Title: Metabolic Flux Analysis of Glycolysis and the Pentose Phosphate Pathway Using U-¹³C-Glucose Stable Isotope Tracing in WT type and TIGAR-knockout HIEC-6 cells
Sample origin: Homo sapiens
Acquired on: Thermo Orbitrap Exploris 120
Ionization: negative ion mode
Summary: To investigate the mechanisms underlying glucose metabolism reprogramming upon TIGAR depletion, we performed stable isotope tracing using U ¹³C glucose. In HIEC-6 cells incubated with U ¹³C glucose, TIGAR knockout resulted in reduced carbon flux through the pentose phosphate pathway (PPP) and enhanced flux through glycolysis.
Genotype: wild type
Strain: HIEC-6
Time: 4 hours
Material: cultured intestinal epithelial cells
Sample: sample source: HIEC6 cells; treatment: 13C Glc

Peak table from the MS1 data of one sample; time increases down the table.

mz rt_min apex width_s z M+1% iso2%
94.925 0.26 2.0e5 7 - - -
161.914 0.27 2.1e5 5 - - -
211.929 0.27 1.8e5 4 - - -
135.895 0.29 4.7e5 4 - - -
154.947 0.29 2.0e5 8 - - -
168.989 0.29 6.6e5 4 - - -
85.004 0.29 2.0e5 4 - - -
146.966 0.30 6.0e5 7 - - -
73.029 0.30 3.0e5 5 - - -
92.928 0.30 2.9e5 5 - - -
116.972 0.31 2.3e5 12 - - -
119.947 0.32 4.9e5 4 - - -
120.032 0.32 1.7e5 19 - - -
141.017 0.34 1.3e6 4 - - -
433.140 0.34 3.6e5 1 1 34 -
117.929 0.34 1.5e6 1 - - -
388.155 0.34 8.4e5 2 1 24 -
489.278 0.34 6.0e5 2 1 30 -
165.041 0.34 3.5e5 2 - - -
555.286 0.34 3.2e5 2 1 35 -
149.010 0.34 2.5e5 2 - - -
211.929 0.34 2.3e5 2 - - -
234.976 0.35 1.6e6 31 - - -
141.017 0.35 1.4e6 9 - - -
865.502 0.35 7.6e5 2 1 58 -
860.534 0.35 6.0e5 1 1 48 14
434.266 0.35 4.6e5 2 1 26 -
91.022 0.35 4.1e5 2 - - -
567.286 0.35 3.9e5 2 1 38 -
137.892 0.35 3.3e5 2 - - -
343.170 0.35 3.0e5 2 - - -
367.231 0.35 2.8e5 2 - - -
393.278 0.35 2.7e5 2 - - -
585.208 0.35 2.6e5 2 1 44 -
848.535 0.35 2.3e5 2 1 57 -
381.247 0.35 2.1e5 1 - - -
443.247 0.35 1.8e5 2 - - -
614.153 0.35 1.7e5 1 - - -
194.906 0.35 1.6e6 2 - - -
455.191 0.35 1.4e6 2 1 22 -
483.223 0.35 6.6e5 2 1 29 -
301.166 0.35 4.8e5 2 - - -
410.222 0.35 4.8e5 2 1 25 32
132.900 0.35 4.7e5 5 - - -
277.166 0.35 3.9e5 2 - - -
819.518 0.35 3.5e5 2 1 50 -
205.160 0.35 3.0e5 2 - - -
353.216 0.35 2.6e5 2 - - -
454.195 0.35 2.6e5 3 - - -
841.502 0.35 2.0e5 2 1 54 -
573.208 0.35 2.0e5 2 - - -
839.486 0.35 1.9e5 2 1 48 -
299.026 0.35 1.7e5 2 - - -
482.226 0.35 1.7e5 2 - - -
165.837 0.36 1.5e6 3 - - -
144.866 0.36 5.2e5 2 - - -
118.927 0.36 4.3e5 6 - - -
427.200 0.36 3.8e5 2 - - -
297.047 0.36 3.1e5 2 - - -
250.145 0.36 2.9e5 3 - - -
192.856 0.36 2.1e5 3 - - -
529.120 0.36 2.0e5 2 - - -
404.150 0.36 1.6e5 2 - - -
117.929 0.36 1.9e6 3 - - -
135.895 0.36 1.1e6 5 - - -
114.934 0.36 7.5e5 9 - - -
658.517 0.36 6.6e5 2 1 42 -
167.834 0.36 4.5e5 3 - - -
337.311 0.36 4.2e5 3 - - -
146.863 0.36 4.1e5 2 - - -
297.280 0.36 3.9e5 3 - - -
641.573 0.36 3.3e5 1 - - -
397.158 0.36 2.0e5 1 - - -
424.177 0.36 1.6e5 1 - - -
163.840 0.37 1.4e6 2 - - -
309.280 0.37 1.1e6 2 1 27 -
311.296 0.37 6.5e5 3 - - -
225.025 0.37 5.4e5 6 - - -
407.187 0.37 4.1e5 2 - - -
137.892 0.37 4.0e5 4 - - -
460.224 0.37 3.4e5 2 - - -
383.189 0.37 3.3e5 3 - - -
331.264 0.37 3.0e5 2 - - -
697.468 0.37 2.7e5 2 - - -
421.203 0.37 2.7e5 3 - - -
413.197 0.37 2.6e5 2 - - -
383.143 0.37 2.2e5 2 - - -
317.139 0.37 2.2e5 2 - - -
513.122 0.37 1.8e5 1 - - -
70.816 0.37 1.6e5 2 - - -
368.242 0.37 1.6e5 1 - - -
363.252 0.37 1.9e6 3 1 19 -
293.180 0.37 1.0e6 2 1 25 -
224.028 0.37 8.8e5 7 - - -
613.541 0.37 8.0e5 2 1 47 -
630.485 0.37 6.8e5 2 1 42 -
585.510 0.37 6.5e5 2 1 38 43
211.134 0.37 5.6e5 2 - - -
669.437 0.37 5.2e5 2 - - -
295.264 0.37 4.6e5 2 - - -
447.270 0.37 3.4e5 2 - - -
161.914 0.37 3.2e5 5 - - -
381.241 0.37 3.2e5 2 - - -
425.110 0.37 3.1e5 2 - - -
656.501 0.37 3.0e5 1 - - -
224.032 0.37 2.6e5 5 - - -
589.518 0.37 2.3e5 1 - - -
129.056 0.37 1.7e5 5 - - -
361.236 0.37 1.7e5 1 - - -
866.592 0.38 1.3e6 3 1 43 -
239.060 0.38 1.3e6 6 1 10 -
341.270 0.38 7.5e5 3 1 27 -
561.486 0.38 6.9e5 2 1 49 -
559.471 0.38 5.7e5 2 - - -
307.264 0.38 4.4e5 2 - - -
395.244 0.38 4.4e5 2 - - -
114.949 0.38 4.2e5 9 - - -
865.579 0.38 3.6e5 3 - - -
869.609 0.38 3.6e5 4 - - -
289.087 0.38 2.5e5 3 - - -
410.162 0.38 2.2e5 5 - - -
70.816 0.38 2.1e5 2 - - -
240.059 0.38 1.9e5 2 - - -
179.108 0.38 1.8e5 3 - - -
611.525 0.38 1.7e5 2 - - -
138.890 0.38 1.5e5 3 - - -
844.608 0.38 1.2e6 4 - - -
155.027 0.38 6.4e5 1 - - -
353.200 0.38 4.4e5 2 - - -
183.012 0.38 2.2e5 3 - - -
892.607 0.38 2.2e5 4 1 90 -
603.406 0.38 2.0e5 2 - - -
409.236 0.38 1.8e5 2 - - -
840.576 0.38 9.9e5 4 - - -
201.071 0.38 9.6e5 4 1 24 23
309.174 0.38 8.3e5 2 - - -
328.184 0.38 4.0e5 2 - - -
191.984 0.38 3.8e5 5 - - -
459.226 0.38 3.3e5 2 - - -
628.412 0.38 2.7e5 2 - - -
868.607 0.39 7.5e5 4 - - -
353.210 0.39 7.1e5 2 - - -
432.192 0.39 6.3e5 3 - - -
768.518 0.39 4.7e5 4 - - -
431.195 0.39 4.6e5 3 - - -
306.252 0.39 4.5e5 2 - - -
838.560 0.39 3.6e5 4 - - -
450.359 0.39 3.6e5 3 - - -
323.221 0.39 3.3e5 3 - - -
461.294 0.39 3.0e5 3 - - -
411.094 0.39 2.7e5 4 - - -
776.545 0.39 2.3e5 3 - - -
340.210 0.39 2.2e5 2 - - -
249.150 0.39 1.5e6 2 - - -
184.984 0.39 1.0e6 1 - - -
533.455 0.39 8.9e5 2 1 55 -
302.221 0.39 7.2e5 3 - - -
842.592 0.39 5.9e5 4 1 70 -
370.278 0.39 5.7e5 3 - - -
277.144 0.39 4.3e5 3 - - -
419.239 0.39 4.3e5 4 - - -
323.169 0.39 4.1e5 3 - - -
748.550 0.39 4.0e5 3 1 48 -
422.328 0.39 2.8e5 3 - - -
296.231 0.39 2.5e5 4 - - -
788.524 0.39 2.3e5 3 - - -
607.025 0.39 2.3e5 4 - - -
373.045 0.39 2.3e5 4 - - -
890.590 0.39 2.2e5 3 - - -
187.098 0.39 2.1e5 4 - - -
120.032 0.39 2.1e5 34 - - -
720.498 0.39 2.0e5 3 - - -
200.012 0.39 1.8e5 1 - - -
746.534 0.39 1.8e5 3 - - -
770.534 0.40 1.4e6 4 1 48 -
722.534 0.40 8.7e5 3 1 52 -
788.545 0.40 8.3e5 3 1 28 -
277.217 0.40 7.7e5 3 - - -
845.611 0.40 6.6e5 4 1 49 -
841.579 0.40 5.8e5 4 - - -
149.061 0.40 5.8e5 3 - - -
355.158 0.40 5.1e5 4 - - -
152.035 0.40 4.8e5 1 - - -
393.172 0.40 4.7e5 3 - - -
748.528 0.40 4.6e5 4 1 62 -
746.513 0.40 4.6e5 3 1 40 -
335.221 0.40 4.2e5 3 - - -
839.563 0.40 3.6e5 4 - - -
766.539 0.40 3.5e5 4 - - -
697.391 0.40 3.2e5 2 - - -
793.571 0.40 2.9e5 1 - - -
531.439 0.40 2.9e5 2 - - -
300.263 0.40 2.9e5 3 - - -
372.275 0.40 2.6e5 2 - - -
802.560 0.40 2.5e5 4 - - -
208.073 0.40 2.4e5 1 - - -
481.164 0.40 2.1e5 3 - - -
356.263 0.40 1.9e5 3 - - -
251.129 0.40 1.8e5 3 - - -
309.205 0.40 8.6e5 2 - - -
